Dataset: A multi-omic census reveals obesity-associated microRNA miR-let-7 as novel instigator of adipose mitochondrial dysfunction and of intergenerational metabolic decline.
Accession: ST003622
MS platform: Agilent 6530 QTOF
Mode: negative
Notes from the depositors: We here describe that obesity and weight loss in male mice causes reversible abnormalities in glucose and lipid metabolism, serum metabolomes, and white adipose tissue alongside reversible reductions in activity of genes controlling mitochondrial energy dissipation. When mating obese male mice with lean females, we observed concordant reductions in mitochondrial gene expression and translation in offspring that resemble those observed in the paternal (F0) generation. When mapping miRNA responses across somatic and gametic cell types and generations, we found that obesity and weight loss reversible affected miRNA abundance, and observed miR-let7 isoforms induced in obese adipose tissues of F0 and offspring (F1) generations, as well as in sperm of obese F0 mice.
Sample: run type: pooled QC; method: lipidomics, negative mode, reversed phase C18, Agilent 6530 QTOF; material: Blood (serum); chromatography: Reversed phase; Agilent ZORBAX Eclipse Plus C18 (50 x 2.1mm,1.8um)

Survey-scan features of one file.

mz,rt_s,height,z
689.250,165,2.4e3,1
765.236,165,1.5e3,-
915.530,165,1.4e3,1
771.254,165,1.3e3,-
683.234,166,2.9e3,1
1200.232,166,2.6e3,1
438.228,166,2.1e3,-
541.222,166,1.6e3,-
900.527,166,1.1e3,-
821.477,166,3.2e3,1
347.223,166,2.7e3,1
883.678,166,2.5e3,-
459.217,166,2.5e3,-
965.677,166,2.5e3,1
903.454,166,2.3e3,1
884.680,166,2.3e3,-
375.220,166,2.2e3,1
657.442,166,1.9e3,1
429.228,166,1.9e3,-
362.398,166,1.9e3,-
503.256,166,1.7e3,-
666.436,166,1.4e3,-
621.367,166,1.4e3,-
433.335,166,1.3e3,-
1047.684,166,1.2e3,1
679.438,166,1.2e3,-
823.495,166,1.1e3,-
421.254,167,2.5e3,-
620.368,167,2.0e3,-
1038.740,167,1.6e3,1
909.468,167,1.5e3,1
875.463,167,1.3e3,1
1041.664,167,1.1e3,1
573.245,167,3.2e3,1
677.457,167,2.5e3,1
495.369,167,2.3e3,1
277.195,167,2.0e3,-
473.266,167,1.7e3,1
931.679,167,1.5e3,1
692.414,167,1.3e3,-
